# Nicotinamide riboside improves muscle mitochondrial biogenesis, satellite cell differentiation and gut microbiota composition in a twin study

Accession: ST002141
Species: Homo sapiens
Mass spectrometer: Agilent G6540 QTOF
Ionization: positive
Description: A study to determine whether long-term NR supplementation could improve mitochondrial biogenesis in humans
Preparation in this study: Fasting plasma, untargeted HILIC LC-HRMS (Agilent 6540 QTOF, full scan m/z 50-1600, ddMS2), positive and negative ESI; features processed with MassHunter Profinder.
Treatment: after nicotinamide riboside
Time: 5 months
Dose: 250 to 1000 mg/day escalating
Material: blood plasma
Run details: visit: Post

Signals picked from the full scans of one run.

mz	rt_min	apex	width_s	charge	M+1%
675.674	10.30	4.5e2	20	-	-
113.132	10.30	3.8e2	12	-	-
325.201	10.31	4.4e2	15	-	-
251.187	10.32	8.2e2	5	-	-
279.157	10.33	6.8e2	12	-	-
225.129	10.33	6.6e2	9	-	-
393.291	10.33	5.9e2	15	-	-
133.085	10.33	3.9e2	7	-	-
242.286	10.34	1.3e3	4	-	-
146.078	10.34	6.6e2	4	-	-
424.365	10.34	4.9e2	11	-	-
196.152	10.35	5.9e2	8	-	-
229.197	10.35	5.3e2	14	-	-
223.117	10.35	4.4e2	4	-	-
614.485	10.36	4.1e2	9	-	-
322.284	10.36	3.8e2	3	-	-
309.228	10.37	9.5e2	10	-	-
209.139	10.38	6.7e2	13	-	-
413.264	10.38	4.8e2	11	-	-
437.345	10.39	1.2e3	29	-	-
237.233	10.39	6.8e2	12	-	-
235.001	10.39	5.1e2	9	-	-
89.059	10.41	4.8e2	2	-	-
273.252	10.42	6.6e2	9	-	-
336.327	10.42	6.0e2	15	-	-
139.049	10.42	4.1e2	11	-	-
146.081	10.43	5.4e2	20	-	-
243.287	10.43	5.3e2	7	-	-
284.206	10.43	4.1e2	6	-	-
103.050	10.44	6.2e2	6	-	-
239.082	10.44	4.6e2	8	-	-
168.123	10.45	1.8e3	35	-	-
103.075	10.45	4.5e2	5	-	-
147.055	10.45	4.4e2	4	-	-
123.088	10.45	4.3e2	4	-	-
240.180	10.45	3.8e2	11	-	-
148.111	10.45	3.7e2	8	-	-
155.082	10.46	5.7e2	34	-	-
238.170	10.46	4.4e2	5	-	-
193.143	10.48	1.1e3	27	-	-
